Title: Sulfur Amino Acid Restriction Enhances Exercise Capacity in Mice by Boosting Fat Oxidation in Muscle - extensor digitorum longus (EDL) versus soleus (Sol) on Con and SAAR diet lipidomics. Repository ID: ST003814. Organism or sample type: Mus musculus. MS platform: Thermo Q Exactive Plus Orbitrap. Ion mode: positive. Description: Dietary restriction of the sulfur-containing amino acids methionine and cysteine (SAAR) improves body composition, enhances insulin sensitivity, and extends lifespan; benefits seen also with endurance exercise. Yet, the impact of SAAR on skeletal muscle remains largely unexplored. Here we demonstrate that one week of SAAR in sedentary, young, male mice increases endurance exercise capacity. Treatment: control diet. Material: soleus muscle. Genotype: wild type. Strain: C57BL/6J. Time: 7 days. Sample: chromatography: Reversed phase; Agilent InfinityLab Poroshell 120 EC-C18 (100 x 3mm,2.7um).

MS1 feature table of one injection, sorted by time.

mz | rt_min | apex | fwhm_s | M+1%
313.216 | 7.30 | 2.2e6 | 11 | 25
307.226 | 7.30 | 2.1e6 | 21 | 21
253.179 | 7.30 | 1.9e6 | 10 | -
269.164 | 7.30 | 1.2e6 | 8 | -
291.195 | 7.30 | 9.7e5 | 81 | -
272.294 | 7.30 | 7.1e5 | 11 | -
514.394 | 7.30 | 5.0e5 | 8 | -
724.449 | 7.30 | 4.1e5 | 17 | -
395.279 | 7.30 | 4.0e5 | 57 | -
420.310 | 7.32 | 1.6e6 | 10 | 24
361.234 | 7.32 | 1.5e6 | 15 | -
281.189 | 7.32 | 1.0e6 | 11 | -
332.242 | 7.32 | 8.4e5 | 14 | -
423.213 | 7.32 | 8.1e5 | 15 | -
484.363 | 7.32 | 7.4e5 | 53 | -
357.203 | 7.32 | 5.6e5 | 18 | -
401.216 | 7.32 | 4.2e5 | 14 | -
586.394 | 7.32 | 3.6e5 | 29 | -
347.185 | 7.32 | 3.3e5 | 6 | -
602.353 | 7.32 | 3.2e5 | 11 | -
367.284 | 7.34 | 2.1e6 | 11 | 21
251.164 | 7.34 | 1.6e6 | 22 | -
516.316 | 7.34 | 1.5e6 | 25 | 25
363.170 | 7.34 | 1.4e6 | 8 | -
353.268 | 7.34 | 1.2e6 | 32 | -
422.274 | 7.34 | 9.3e5 | 15 | -
325.179 | 7.34 | 6.6e5 | 8 | -
472.362 | 7.34 | 6.3e5 | 70 | -
393.299 | 7.34 | 5.4e5 | 43 | -
462.269 | 7.34 | 4.8e5 | 17 | -
556.441 | 7.34 | 4.4e5 | 10 | -
327.252 | 7.34 | 4.3e5 | 17 | -
480.316 | 7.34 | 3.7e5 | 33 | -
466.389 | 7.34 | 3.5e5 | 6 | -
310.201 | 7.37 | 2.4e6 | 14 | 18
381.299 | 7.37 | 1.6e6 | 11 | -
424.341 | 7.37 | 8.2e5 | 13 | -
279.195 | 7.37 | 6.7e5 | 25 | -
512.415 | 7.37 | 6.3e5 | 8 | -
426.357 | 7.37 | 6.3e5 | 17 | -
812.427 | 7.37 | 6.0e5 | 14 | -
470.368 | 7.37 | 5.4e5 | 10 | -
498.378 | 7.37 | 4.7e5 | 63 | -
339.252 | 7.39 | 2.3e6 | 14 | 24
382.294 | 7.39 | 2.2e6 | 13 | 22
695.449 | 7.39 | 1.7e6 | 8 | 51
384.310 | 7.39 | 1.4e6 | 13 | -
261.148 | 7.39 | 1.1e6 | 10 | -
410.326 | 7.39 | 1.0e6 | 19 | -
408.346 | 7.39 | 9.4e5 | 11 | -
394.331 | 7.39 | 8.9e5 | 10 | -
438.357 | 7.39 | 8.5e5 | 17 | -
468.389 | 7.39 | 5.7e5 | 10 | -
369.299 | 7.39 | 5.4e5 | 15 | -
431.242 | 7.39 | 5.1e5 | 18 | -
420.346 | 7.39 | 4.9e5 | 24 | -
542.405 | 7.39 | 4.1e5 | 49 | -
253.143 | 7.39 | 4.1e5 | 14 | -
422.362 | 7.39 | 4.1e5 | 13 | -
424.362 | 7.39 | 4.0e5 | 8 | -
366.300 | 7.39 | 3.9e5 | 26 | -
540.389 | 7.39 | 3.2e5 | 67 | -
540.352 | 7.39 | 3.2e5 | 28 | -
496.363 | 7.39 | 3.0e5 | 36 | -
510.378 | 7.39 | 3.0e5 | 29 | -
375.192 | 7.39 | 3.0e5 | 7 | -
440.267 | 7.41 | 2.6e6 | 13 | 18
333.205 | 7.41 | 1.7e6 | 65 | 21
311.257 | 7.41 | 1.1e6 | 18 | -
356.279 | 7.41 | 1.1e6 | 14 | -
303.195 | 7.41 | 1.0e6 | 81 | -
454.388 | 7.41 | 1.0e6 | 13 | 29
377.265 | 7.41 | 9.4e5 | 11 | -
379.283 | 7.41 | 8.5e5 | 24 | -
426.321 | 7.41 | 7.5e5 | 25 | -
316.198 | 7.41 | 7.3e5 | 19 | -
448.269 | 7.41 | 7.0e5 | 15 | -
293.210 | 7.41 | 6.8e5 | 11 | -
796.540 | 7.41 | 5.9e5 | 8 | -
400.341 | 7.41 | 5.5e5 | 13 | -
426.342 | 7.41 | 5.4e5 | 10 | -
411.310 | 7.41 | 4.6e5 | 40 | -
558.399 | 7.41 | 4.0e5 | 42 | -
423.241 | 7.41 | 3.7e5 | 8 | -
704.514 | 7.41 | 3.6e5 | 8 | -
257.226 | 7.41 | 3.3e5 | 11 | -
451.304 | 7.41 | 3.2e5 | 33 | -
414.357 | 7.41 | 3.2e5 | 17 | -
678.441 | 7.41 | 3.1e5 | 8 | -
309.205 | 7.44 | 1.2e6 | 72 | -
291.268 | 7.44 | 1.2e6 | 10 | -
752.514 | 7.44 | 1.1e6 | 10 | 44
309.278 | 7.44 | 1.1e6 | 11 | -
275.236 | 7.44 | 1.1e6 | 14 | -
255.231 | 7.44 | 1.0e6 | 14 | -
660.488 | 7.44 | 5.0e5 | 13 | -
906.671 | 7.44 | 4.9e5 | 11 | -
428.373 | 7.44 | 4.7e5 | 11 | -
385.237 | 7.44 | 4.6e5 | 8 | -
423.310 | 7.44 | 4.2e5 | 18 | -
445.222 | 7.44 | 4.0e5 | 10 | -
435.278 | 7.44 | 3.0e5 | 10 | -
376.284 | 7.46 | 8.2e5 | 10 | -
616.462 | 7.46 | 7.2e5 | 11 | -
322.237 | 7.46 | 5.8e5 | 8 | -
634.416 | 7.46 | 4.9e5 | 25 | -
528.389 | 7.46 | 4.8e5 | 70 | -
500.335 | 7.46 | 3.7e5 | 6 | -
287.200 | 7.48 | 2.5e6 | 53 | 22
307.262 | 7.48 | 2.3e6 | 19 | 21
358.294 | 7.48 | 2.2e6 | 11 | 18
708.488 | 7.48 | 2.1e6 | 8 | 34
323.257 | 7.48 | 1.5e6 | 42 | 25
329.174 | 7.48 | 1.3e6 | 13 | -
403.201 | 7.48 | 7.8e5 | 10 | -
364.284 | 7.48 | 5.6e5 | 10 | -
382.315 | 7.48 | 5.6e5 | 15 | -
340.320 | 7.48 | 4.0e5 | 8 | -
396.347 | 7.48 | 3.0e5 | 24 | -
267.174 | 7.51 | 2.0e6 | 8 | -
313.179 | 7.51 | 1.8e6 | 18 | 20
284.177 | 7.51 | 8.8e5 | 10 | -
406.331 | 7.51 | 6.9e5 | 10 | -
366.263 | 7.51 | 6.9e5 | 7 | -
486.378 | 7.51 | 5.7e5 | 51 | -
257.153 | 7.51 | 5.4e5 | 61 | -
380.279 | 7.51 | 4.8e5 | 11 | -
392.315 | 7.51 | 4.6e5 | 8 | -
418.331 | 7.51 | 4.4e5 | 11 | -
964.713 | 7.51 | 3.9e5 | 10 | -
451.341 | 7.51 | 3.2e5 | 53 | -
263.127 | 7.51 | 3.2e5 | 8 | -
275.164 | 7.53 | 2.9e6 | 10 | 17
315.156 | 7.53 | 2.5e6 | 10 | 19
376.232 | 7.53 | 1.9e6 | 14 | 18
338.232 | 7.53 | 1.5e6 | 10 | 19
572.436 | 7.53 | 8.6e5 | 11 | -
309.326 | 7.53 | 8.4e5 | 8 | -
461.289 | 7.53 | 7.2e5 | 11 | -
270.193 | 7.53 | 3.4e5 | 14 | -
327.077 | 7.55 | 2.8e6 | 8 | 17
664.462 | 7.55 | 2.7e6 | 10 | 38
392.279 | 7.55 | 2.6e6 | 10 | 25
483.271 | 7.55 | 1.1e6 | 11 | -
267.231 | 7.55 | 1.1e6 | 15 | -
425.325 | 7.55 | 8.8e5 | 13 | -
362.268 | 7.55 | 8.1e5 | 10 | -
335.257 | 7.55 | 7.9e5 | 54 | -
307.093 | 7.55 | 6.6e5 | 7 | -
321.263 | 7.55 | 4.1e5 | 7 | -
516.389 | 7.55 | 3.4e5 | 43 | -
326.377 | 7.58 | 3.2e6 | 10 | 26
327.158 | 7.58 | 1.4e6 | 10 | 18
528.410 | 7.58 | 1.1e6 | 10 | 32
309.242 | 7.58 | 1.0e6 | 36 | -
263.200 | 7.58 | 9.6e5 | 106 | -
347.255 | 7.58 | 5.7e5 | 13 | -
363.250 | 7.58 | 5.3e5 | 14 | -
344.185 | 7.58 | 4.8e5 | 7 | -
342.300 | 7.58 | 4.4e5 | 15 | -
295.310 | 7.58 | 4.1e5 | 6 | -
447.307 | 7.58 | 3.7e5 | 8 | -
331.130 | 7.58 | 3.6e5 | 6 | -
296.193 | 7.58 | 3.3e5 | 7 | -
471.213 | 7.58 | 3.0e5 | 11 | -
466.258 | 7.60 | 2.9e6 | 13 | 38
420.308 | 7.60 | 1.4e6 | 10 | 24
282.278 | 7.60 | 1.0e6 | 11 | -
348.237 | 7.60 | 9.6e5 | 8 | -
325.179 | 7.60 | 5.0e5 | 8 | -
300.289 | 7.60 | 4.9e5 | 8 | -
343.223 | 7.60 | 4.8e5 | 45 | -
338.240 | 7.60 | 4.6e5 | 10 | -
288.253 | 7.60 | 4.5e5 | 13 | -
738.390 | 7.60 | 3.7e5 | 15 | -
407.278 | 7.60 | 3.3e5 | 33 | -
496.399 | 7.60 | 3.2e5 | 56 | -
422.223 | 7.60 | 3.1e5 | 10 | -
398.579 | 7.62 | 4.5e5 | 6 | -
329.208 | 7.62 | 3.9e5 | 13 | -
397.295 | 7.62 | 3.8e5 | 40 | -
325.273 | 7.64 | 1.9e6 | 21 | 21
484.384 | 7.64 | 1.2e6 | 10 | 26
854.582 | 7.64 | 5.5e5 | 8 | -
436.239 | 7.64 | 4.4e5 | 14 | -
360.274 | 7.64 | 3.4e5 | 21 | -
371.221 | 7.64 | 3.3e5 | 6 | -
433.292 | 7.64 | 3.2e5 | 21 | -
298.346 | 7.67 | 1.5e6 | 10 | 20
428.336 | 7.67 | 1.0e6 | 39 | 22
251.236 | 7.67 | 6.9e5 | 11 | -
381.109 | 7.67 | 5.9e5 | 8 | -
366.336 | 7.67 | 5.8e5 | 8 | -
424.378 | 7.67 | 5.3e5 | 14 | -
526.410 | 7.67 | 4.1e5 | 81 | -
268.263 | 7.67 | 4.1e5 | 8 | -
427.268 | 7.67 | 4.0e5 | 49 | -
388.305 | 7.67 | 3.3e5 | 38 | -
510.415 | 7.67 | 3.3e5 | 98 | -
303.158 | 7.67 | 3.2e5 | 7 | -
346.258 | 7.67 | 3.1e5 | 15 | -
436.378 | 7.67 | 2.9e5 | 10 | -
386.326 | 7.69 | 2.8e6 | 11 | 22
442.258 | 7.69 | 2.4e6 | 8 | 30
371.326 | 7.69 | 1.7e6 | 10 | 21
388.211 | 7.69 | 1.5e6 | 8 | 23
440.357 | 7.69 | 1.5e6 | 19 | 21
498.399 | 7.69 | 1.3e6 | 13 | 27
277.215 | 7.69 | 1.2e6 | 74 | -
707.282 | 7.69 | 1.0e6 | 7 | 44
343.153 | 7.69 | 9.0e5 | 8 | -
810.556 | 7.69 | 8.7e5 | 8 | 39
319.262 | 7.69 | 8.1e5 | 22 | 30
674.504 | 7.69 | 5.0e5 | 10 | -
468.308 | 7.69 | 4.9e5 | 13 | -
416.242 | 7.69 | 4.1e5 | 6 | -
257.189 | 7.71 | 7.4e5 | 19 | -
264.135 | 7.71 | 6.8e5 | 10 | -
466.352 | 7.71 | 5.6e5 | 14 | -
410.362 | 7.71 | 4.0e5 | 15 | -
327.195 | 7.71 | 3.4e5 | 24 | -
265.195 | 7.71 | 3.0e5 | 10 | -
270.315 | 7.74 | 2.1e6 | 10 | 17
766.530 | 7.74 | 1.2e6 | 10 | 42
630.478 | 7.74 | 5.6e5 | 11 | -
413.229 | 7.74 | 5.5e5 | 8 | -
279.174 | 7.74 | 3.8e5 | 10 | -
299.140 | 7.74 | 3.6e5 | 6 | -
360.216 | 7.76 | 1.1e6 | 10 | -
546.284 | 7.76 | 8.4e5 | 11 | 43
360.237 | 7.76 | 8.3e5 | 10 | -
614.353 | 7.76 | 3.4e5 | 6 | -
526.316 | 7.78 | 2.9e6 | 11 | 33
722.504 | 7.78 | 1.8e6 | 11 | 41
352.247 | 7.78 | 1.8e6 | 12 | 18
369.203 | 7.78 | 1.5e6 | 8 | -
275.200 | 7.78 | 1.2e6 | 49 | -
341.352 | 7.78 | 1.1e6 | 11 | -
384.346 | 7.78 | 1.1e6 | 12 | 22
396.331 | 7.78 | 9.3e5 | 11 | -
343.190 | 7.78 | 8.0e5 | 10 | -
336.253 | 7.78 | 7.9e5 | 14 | -
290.219 | 7.78 | 7.8e5 | 49 | -
363.206 | 7.78 | 7.4e5 | 11 | -
407.315 | 7.78 | 7.3e5 | 15 | -
531.271 | 7.78 | 6.7e5 | 8 | -
250.188 | 7.78 | 6.4e5 | 8 | -
339.192 | 7.78 | 6.1e5 | 19 | -
673.406 | 7.78 | 5.5e5 | 6 | 59
402.357 | 7.78 | 5.1e5 | 10 | -
477.216 | 7.78 | 4.2e5 | 7 | -
537.339 | 7.78 | 3.7e5 | 10 | -
327.289 | 7.78 | 3.5e5 | 15 | -
405.297 | 7.78 | 3.4e5 | 28 | -
381.383 | 7.78 | 3.3e5 | 8 | -
540.425 | 7.78 | 3.3e5 | 75 | -
360.253 | 7.78 | 3.1e5 | 6 | -
389.267 | 7.78 | 3.0e5 | 19 | -
629.383 | 7.81 | 3.1e6 | 7 | 55
309.159 | 7.81 | 2.2e6 | 10 | 20
361.270 | 7.81 | 1.4e6 | 10 | -
308.151 | 7.81 | 1.2e6 | 10 | -
426.392 | 7.81 | 1.1e6 | 11 | 29
493.313 | 7.81 | 8.4e5 | 8 | -
438.393 | 7.81 | 8.2e5 | 11 | 28
376.232 | 7.81 | 7.4e5 | 10 | -
586.452 | 7.81 | 6.9e5 | 11 | -
414.300 | 7.81 | 6.4e5 | 8 | -
372.346 | 7.81 | 5.1e5 | 14 | -
440.409 | 7.81 | 4.8e5 | 13 | -
375.252 | 7.81 | 4.8e5 | 14 | -
359.158 | 7.81 | 4.6e5 | 7 | -
296.221 | 7.81 | 3.5e5 | 7 | -
453.356 | 7.81 | 3.3e5 | 39 | -
356.315 | 7.81 | 3.1e5 | 8 | -
497.317 | 7.83 | 1.3e6 | 17 | 26
412.378 | 7.83 | 8.9e5 | 11 | 38
424.621 | 7.83 | 7.2e5 | 8 | -
341.304 | 7.83 | 7.2e5 | 11 | -
359.257 | 7.83 | 6.4e5 | 13 | -
271.226 | 7.83 | 5.9e5 | 29 | -
349.273 | 7.83 | 5.7e5 | 61 | -
387.250 | 7.83 | 5.0e5 | 8 | -
556.441 | 7.85 | 2.6e6 | 13 | 30
678.477 | 7.85 | 2.4e6 | 10 | 39
341.208 | 7.85 | 1.1e6 | 17 | 23
450.357 | 7.85 | 7.4e5 | 10 | -
449.287 | 7.85 | 7.0e5 | 10 | -
383.315 | 7.85 | 6.4e5 | 18 | -
470.325 | 7.85 | 3.9e5 | 10 | -
251.154 | 7.85 | 3.9e5 | 6 | -
430.352 | 7.85 | 3.7e5 | 35 | -
341.093 | 7.85 | 3.4e5 | 6 | -
820.598 | 7.85 | 3.3e5 | 6 | -
337.309 | 7.85 | 3.0e5 | 29 | -
494.323 | 7.88 | 3.2e6 | 10 | 30
444.331 | 7.88 | 2.2e6 | 10 | 26
500.370 | 7.88 | 1.4e6 | 8 | 25
313.273 | 7.88 | 1.4e6 | 31 | 22
421.232 | 7.88 | 1.4e6 | 10 | -
374.289 | 7.88 | 1.2e6 | 15 | -
251.179 | 7.88 | 1.0e6 | 8 | -
360.362 | 7.88 | 9.4e5 | 8 | -
542.426 | 7.88 | 9.1e5 | 10 | 30
335.278 | 7.88 | 8.4e5 | 10 | -
498.355 | 7.88 | 8.3e5 | 8 | -
334.191 | 7.88 | 7.4e5 | 7 | -
342.336 | 7.88 | 7.2e5 | 10 | -
456.367 | 7.88 | 6.9e5 | 71 | 29
355.223 | 7.88 | 5.7e5 | 7 | -
776.571 | 7.88 | 5.7e5 | 10 | -
424.065 | 7.88 | 4.4e5 | 7 | -
397.213 | 7.88 | 3.9e5 | 24 | -
351.192 | 7.88 | 3.7e5 | 7 | -
435.346 | 7.88 | 3.3e5 | 57 | -
372.274 | 7.88 | 3.0e5 | 39 | -
634.451 | 7.90 | 2.5e6 | 11 | 34
512.300 | 7.90 | 1.7e6 | 13 | 33
348.237 | 7.90 | 9.0e5 | 8 | -
359.211 | 7.90 | 5.1e5 | 7 | -
421.331 | 7.90 | 4.2e5 | 40 | -
516.366 | 7.90 | 3.8e5 | 10 | -
738.441 | 7.90 | 3.6e5 | 18 | -
259.153 | 7.92 | 1.9e6 | 8 | 12
460.326 | 7.92 | 1.5e6 | 10 | 22
406.279 | 7.92 | 1.1e6 | 8 | -
434.310 | 7.92 | 8.6e5 | 7 | -
695.339 | 7.92 | 8.3e5 | 6 | -
448.327 | 7.92 | 7.3e5 | 6 | -
458.383 | 7.92 | 4.5e5 | 38 | -
517.255 | 7.92 | 4.2e5 | 11 | -
327.158 | 7.92 | 3.6e5 | 10 | -
378.248 | 7.92 | 3.0e5 | 7 | -
647.260 | 7.95 | 1.6e6 | 6 | 40
409.330 | 7.95 | 1.3e6 | 15 | -
316.284 | 7.95 | 1.0e6 | 8 | -
351.099 | 7.95 | 9.4e5 | 8 | -
293.208 | 7.95 | 9.4e5 | 33 | -
423.346 | 7.95 | 9.3e5 | 10 | -
732.545 | 7.95 | 8.7e5 | 8 | -
273.184 | 7.95 | 8.6e5 | 14 | 24
440.373 | 7.95 | 8.0e5 | 49 | 25
496.435 | 7.95 | 6.4e5 | 15 | -
405.260 | 7.95 | 5.9e5 | 7 | -
333.242 | 7.95 | 5.8e5 | 109 | -
411.346 | 7.95 | 5.1e5 | 11 | -
399.177 | 7.95 | 3.4e5 | 8 | -
510.451 | 7.95 | 3.3e5 | 17 | -
590.425 | 7.97 | 2.6e6 | 11 | 31
687.443 | 7.97 | 1.1e6 | 7 | -
380.257 | 7.97 | 6.7e5 | 10 | 36
642.341 | 7.97 | 5.9e5 | 10 | 38
369.299 | 7.97 | 5.1e5 | 21 | -
613.276 | 7.97 | 3.9e5 | 7 | -
355.320 | 7.97 | 3.1e5 | 7 | -
260.172 | 7.97 | 3.1e5 | 6 | -
631.468 | 7.99 | 3.1e6 | 8 | 40
468.367 | 7.99 | 2.0e6 | 13 | 29
708.406 | 7.99 | 3.3e5 | 11 | -
291.252 | 7.99 | 3.2e5 | 6 | -
289.243 | 8.02 | 1.3e6 | 8 | -
590.321 | 8.02 | 1.1e6 | 11 | 44
688.519 | 8.02 | 9.9e5 | 11 | 46
400.599 | 8.02 | 9.7e5 | 10 | 24
343.203 | 8.02 | 7.9e5 | 10 | -
605.380 | 8.02 | 7.2e5 | 8 | 46
619.438 | 8.02 | 3.3e5 | 10 | -
566.321 | 8.02 | 3.2e5 | 13 | -
301.140 | 8.04 | 2.1e6 | 11 | 21
799.675 | 8.04 | 1.3e6 | 6 | 51
368.351 | 8.04 | 1.1e6 | 11 | -
400.085 | 8.04 | 1.0e6 | 7 | -
454.373 | 8.04 | 9.5e5 | 10 | -
400.594 | 8.04 | 9.3e5 | 10 | 25
354.263 | 8.04 | 8.9e5 | 10 | -
395.315 | 8.04 | 8.8e5 | 43 | 25
341.268 | 8.04 | 7.4e5 | 14 | -
318.206 | 8.04 | 7.0e5 | 13 | -
966.517 | 8.04 | 6.2e5 | 25 | 68
419.313 | 8.04 | 5.3e5 | 18 | -
482.323 | 8.04 | 4.7e5 | 7 | -
363.250 | 8.04 | 4.6e5 | 10 | -
543.324 | 8.04 | 4.1e5 | 18 | -
410.334 | 8.04 | 3.6e5 | 13 | -
384.273 | 8.04 | 3.3e5 | 17 | -
546.399 | 8.06 | 3.0e6 | 11 | 30
644.493 | 8.06 | 1.7e6 | 10 | 37
351.325 | 8.06 | 1.1e6 | 11 | -
353.304 | 8.06 | 9.0e5 | 22 | -
333.314 | 8.06 | 8.2e5 | 11 | -
574.315 | 8.06 | 5.8e5 | 13 | -
361.234 | 8.06 | 5.1e5 | 10 | -
391.319 | 8.06 | 4.5e5 | 13 | -
370.331 | 8.06 | 3.8e5 | 42 | -
551.355 | 8.06 | 3.3e5 | 11 | -
356.279 | 8.09 | 1.4e6 | 8 | -
916.517 | 8.09 | 4.2e5 | 25 | -
496.258 | 8.09 | 3.5e5 | 7 | -
428.372 | 8.09 | 3.2e5 | 29 | -
670.509 | 8.09 | 3.1e5 | 7 | -
